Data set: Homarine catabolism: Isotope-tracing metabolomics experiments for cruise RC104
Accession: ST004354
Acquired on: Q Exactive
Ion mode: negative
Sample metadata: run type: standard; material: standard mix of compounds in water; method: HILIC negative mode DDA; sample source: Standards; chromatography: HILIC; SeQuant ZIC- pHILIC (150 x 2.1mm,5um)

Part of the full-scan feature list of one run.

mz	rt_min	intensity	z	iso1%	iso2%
92.966	23.88	1.9e4	-	-	-
251.079	23.90	2.1e4	-	-	-
61.004	23.92	3.4e4	-	-	-
212.131	23.92	3.1e4	-	-	-
61.004	23.92	3.0e4	-	-	-
124.059	23.92	3.0e4	-	-	-
151.033	23.92	3.0e4	-	-	-
163.070	23.92	2.6e4	-	-	-
180.989	23.92	2.5e4	-	-	-
132.031	23.93	3.6e4	-	-	-
147.970	23.93	3.0e4	-	-	-
278.090	23.93	2.6e4	-	-	-
198.078	23.96	5.7e4	-	-	-
152.082	23.96	4.6e4	-	-	-
146.046	23.96	3.9e4	-	-	-
211.062	23.96	3.8e4	-	-	-
99.044	23.96	3.0e4	-	-	-
133.015	23.96	2.7e4	-	-	-
182.027	23.98	3.8e4	-	-	-
68.996	23.98	3.5e4	-	-	-
230.105	23.98	3.3e4	-	-	-
229.073	23.98	3.2e4	-	-	-
139.033	23.98	3.1e4	-	-	-
61.003	23.98	3.0e4	-	-	-
239.078	23.98	2.9e4	-	-	-
156.056	24.00	5.4e4	-	-	-
258.100	24.00	4.0e4	-	-	-
262.095	24.00	3.8e4	-	-	-
136.978	24.00	3.4e4	-	-	-
147.038	24.00	3.1e4	-	-	-
188.954	24.00	2.4e4	-	-	-
143.070	24.01	2.6e4	-	-	-
117.029	24.03	6.1e4	-	-	-
79.016	24.03	3.6e4	-	-	-
260.079	24.03	3.6e4	-	-	-
105.018	24.03	3.6e4	-	-	-
67.001	24.03	3.5e4	-	-	-
143.009	24.03	2.3e4	-	-	-
212.236	24.04	4.3e4	-	-	-
227.057	24.04	3.6e4	-	-	-
173.056	24.04	3.5e4	-	-	-
61.026	24.04	3.3e4	-	-	-
222.930	24.06	4.6e4	-	-	-
162.041	24.06	3.3e4	-	-	-
203.093	24.08	5.1e4	-	-	-
137.071	24.08	4.3e4	-	-	-
107.060	24.08	3.8e4	-	-	-
136.022	24.08	3.4e4	-	-	-
161.054	24.08	3.1e4	-	-	-
193.973	24.08	2.8e4	-	-	-
121.998	24.10	3.7e4	-	-	-
157.011	24.10	3.4e4	-	-	-
110.011	24.10	2.5e4	-	-	-
115.006	24.10	2.3e4	-	-	-
220.072	24.12	2.5e4	-	-	-
226.073	24.13	3.2e4	-	-	-
131.045	24.15	5.3e4	-	-	-
112.059	24.15	4.2e4	-	-	-
64.005	24.15	3.8e4	-	-	-
229.073	24.15	3.4e4	-	-	-
201.041	24.15	3.0e4	-	-	-
108.988	24.15	2.6e4	-	-	-
140.009	24.15	2.5e4	-	-	-
61.036	24.17	4.7e4	-	-	-
152.034	24.17	3.5e4	-	-	-
128.054	24.17	3.1e4	-	-	-
129.066	24.17	3.1e4	-	-	-
106.029	24.17	2.9e4	-	-	-
149.082	24.17	2.7e4	-	-	-
95.032	24.17	2.3e4	-	-	-
132.031	24.19	3.0e4	-	-	-
119.048	24.21	3.8e4	-	-	-
216.052	24.21	2.6e4	-	-	-
214.073	24.22	4.7e4	-	-	-
141.049	24.22	3.9e4	-	-	-
234.063	24.22	3.2e4	-	-	-
222.052	24.22	3.1e4	-	-	-
134.043	24.22	2.4e4	-	-	-
246.099	24.26	4.6e4	-	-	-
136.998	24.26	4.6e4	-	-	-
124.059	24.26	4.5e4	-	-	-
123.066	24.26	4.5e4	-	-	-
82.048	24.26	4.3e4	-	-	-
109.998	24.26	3.6e4	-	-	-
71.024	24.26	2.6e4	-	-	-
331.000	24.26	2.3e4	-	-	-
179.065	24.27	3.2e4	-	-	-
204.077	24.27	2.9e4	-	-	-
97.028	24.27	2.7e4	-	-	-
94.037	24.29	3.7e4	-	-	-
146.046	24.29	3.6e4	-	-	-
130.991	24.29	3.1e4	-	-	-
211.912	24.31	5.3e4	-	-	-
196.036	24.31	3.6e4	-	-	-
212.018	24.31	3.0e4	-	-	-
119.043	24.31	2.9e4	-	-	-
105.957	24.31	2.9e4	-	-	-
131.045	24.32	6.4e4	-	-	-
106.048	24.32	4.5e4	-	-	-
63.999	24.32	4.4e4	-	-	-
155.009	24.32	3.4e4	-	-	-
61.004	24.32	3.0e4	-	-	-
61.003	24.32	2.9e4	-	-	-
246.063	24.32	2.7e4	-	-	-
80.013	24.34	5.8e4	-	-	-
133.015	24.34	4.3e4	-	-	-
123.032	24.34	3.3e4	-	-	-
224.067	24.34	3.1e4	-	-	-
116.019	24.34	2.9e4	-	-	-
162.041	24.34	2.6e4	-	-	-
239.078	24.36	4.2e4	-	-	-
167.065	24.36	3.8e4	-	-	-
162.049	24.36	3.4e4	-	-	-
151.070	24.37	3.6e4	-	-	-
236.079	24.41	4.9e4	-	-	-
173.056	24.41	3.6e4	-	-	-
227.057	24.41	3.4e4	-	-	-
146.054	24.43	4.8e4	-	-	-
121.014	24.43	4.6e4	-	-	-
76.011	24.43	4.2e4	-	-	-
115.998	24.43	3.9e4	-	-	-
70.029	24.43	3.7e4	-	-	-
100.014	24.43	3.6e4	-	-	-
120.032	24.43	3.5e4	-	-	-
131.009	24.43	2.8e4	-	-	-
136.022	24.43	2.8e4	-	-	-
68.996	24.43	2.5e4	-	-	-
131.045	24.44	5.8e4	-	-	-
198.078	24.44	3.9e4	-	-	-
68.024	24.44	3.1e4	-	-	-
71.024	24.44	3.0e4	-	-	-
91.977	24.44	2.9e4	-	-	-
130.991	24.46	4.5e4	-	-	-
77.990	24.46	3.6e4	-	-	-
247.083	24.46	3.3e4	-	-	-
139.025	24.46	3.1e4	-	-	-
118.050	24.46	3.0e4	-	-	-
116.927	24.46	2.9e4	-	-	-
171.138	24.46	2.5e4	-	-	-
156.029	24.47	4.2e4	-	-	-
92.966	24.47	3.5e4	-	-	-
137.047	24.47	2.7e4	-	-	-
211.912	24.50	4.8e4	-	-	-
248.079	24.50	4.7e4	-	-	-
125.046	24.50	4.5e4	-	-	-
106.047	24.50	4.5e4	-	-	-
182.027	24.50	3.1e4	-	-	-
116.019	24.50	2.7e4	-	-	-
143.070	24.51	4.4e4	-	-	-
161.082	24.51	3.9e4	-	-	-
138.913	24.51	3.6e4	-	-	-
204.077	24.51	2.5e4	-	-	-
212.874	24.53	4.2e4	-	-	-
157.961	24.53	4.1e4	-	-	-
172.036	24.53	2.6e4	-	-	-
151.033	24.55	3.8e4	-	-	-
123.066	24.55	3.1e4	-	-	-
81.008	24.55	2.7e4	-	-	-
211.280	24.56	4.6e4	-	-	-
107.037	24.56	4.5e4	-	-	-
222.930	24.56	3.7e4	-	-	-
226.073	24.56	3.4e4	-	-	-
151.070	24.56	3.3e4	-	-	-
108.988	24.56	2.7e4	-	-	-
106.003	24.56	2.6e4	-	-	-
68.009	24.56	2.6e4	-	-	-
148.112	24.58	2.9e4	-	-	-
148.062	24.58	2.7e4	-	-	-
207.953	24.60	4.5e4	-	-	-
181.036	24.60	4.2e4	-	-	-
167.065	24.60	3.4e4	-	-	-
111.027	24.60	2.5e4	-	-	-
159.040	24.62	6.6e4	-	-	-
183.052	24.62	4.7e4	-	-	-
98.011	24.62	4.0e4	-	-	-
115.003	24.62	3.8e4	-	-	-
205.036	24.62	2.7e4	-	-	-
224.067	24.65	4.1e4	-	-	-
106.048	24.65	4.0e4	-	-	-
262.095	24.65	2.7e4	-	-	-
147.039	24.65	2.7e4	-	-	-
149.082	24.67	3.6e4	-	-	-
174.940	24.67	3.3e4	-	-	-
171.138	24.69	3.1e4	-	-	-
211.062	24.70	3.4e4	-	-	-
234.063	24.72	2.9e4	-	-	-
68.995	24.72	2.1e4	-	-	-
139.025	24.74	3.8e4	-	-	-
258.100	24.74	3.4e4	-	-	-
71.024	24.77	3.4e4	-	-	-
121.059	24.77	2.7e4	-	-	-
188.954	24.77	2.6e4	-	-	-
103.016	24.77	2.6e4	-	-	-
169.072	24.79	3.3e4	-	-	-
144.974	24.80	5.0e4	-	-	-
61.036	24.80	4.2e4	-	-	-
138.913	24.80	3.2e4	-	-	-
256.084	24.80	2.6e4	-	-	-
94.037	24.82	4.3e4	-	-	-
154.050	24.84	3.0e4	-	-	-
239.078	24.85	4.3e4	-	-	-
201.041	24.85	3.5e4	-	-	-
283.068	24.85	2.2e4	-	-	-
63.999	24.87	3.5e4	-	-	-
158.046	24.87	3.0e4	-	-	-
222.063	24.89	3.8e4	-	-	-
128.054	24.91	3.5e4	-	-	-
156.029	24.91	3.4e4	-	-	-
90.980	24.91	2.4e4	-	-	-
